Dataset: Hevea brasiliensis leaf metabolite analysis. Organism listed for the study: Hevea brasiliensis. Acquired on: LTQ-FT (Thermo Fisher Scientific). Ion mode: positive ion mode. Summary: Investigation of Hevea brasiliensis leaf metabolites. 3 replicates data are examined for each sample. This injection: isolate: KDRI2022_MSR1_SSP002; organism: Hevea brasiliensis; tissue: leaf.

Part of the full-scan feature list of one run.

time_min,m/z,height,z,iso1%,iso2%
32.72,331.154,4.5e3,-,-,-
32.72,820.980,4.0e3,1,45,-
32.72,376.022,3.0e3,-,-,-
32.76,540.613,1.4e4,-,-,-
32.76,575.210,9.2e3,-,-,-
32.76,605.155,8.6e3,-,-,-
32.76,538.209,7.8e3,-,-,-
32.76,266.233,5.4e3,-,-,-
32.79,538.221,7.8e3,-,-,-
32.79,321.105,7.5e3,-,-,-
32.79,470.357,7.4e3,-,-,-
32.79,543.176,6.9e3,-,-,-
32.79,543.164,5.8e3,-,-,-
32.79,311.128,4.8e3,-,-,-
32.83,647.159,1.2e4,-,-,-
32.83,811.443,2.7e3,-,-,-
32.86,625.167,3.9e3,-,-,-
32.89,573.086,1.8e4,-,-,-
32.89,551.083,4.7e3,-,-,-
32.93,399.142,1.2e4,-,-,-
32.93,625.266,3.2e3,-,-,-
32.93,399.131,3.1e3,-,-,-
32.99,570.827,5.5e3,-,-,-
33.02,266.232,4.9e3,-,-,-
33.05,540.613,1.5e4,-,-,-
33.05,818.984,1.2e4,-,-,-
33.05,595.215,7.2e3,-,-,-
33.05,405.458,6.5e3,-,-,-
33.05,553.930,5.5e3,-,-,-
33.05,631.263,4.5e3,-,-,-
33.05,415.449,4.5e3,-,-,-
33.05,608.275,3.6e3,-,-,-
33.05,236.186,3.2e3,-,-,-
33.05,405.708,3.2e3,-,-,-
33.05,533.202,2.8e3,-,-,-
33.17,271.188,2.1e4,-,-,-
33.17,598.241,2.0e4,-,-,-
33.17,603.197,1.6e4,-,-,-
33.17,301.596,7.8e3,-,-,-
33.17,405.459,6.1e3,-,-,-
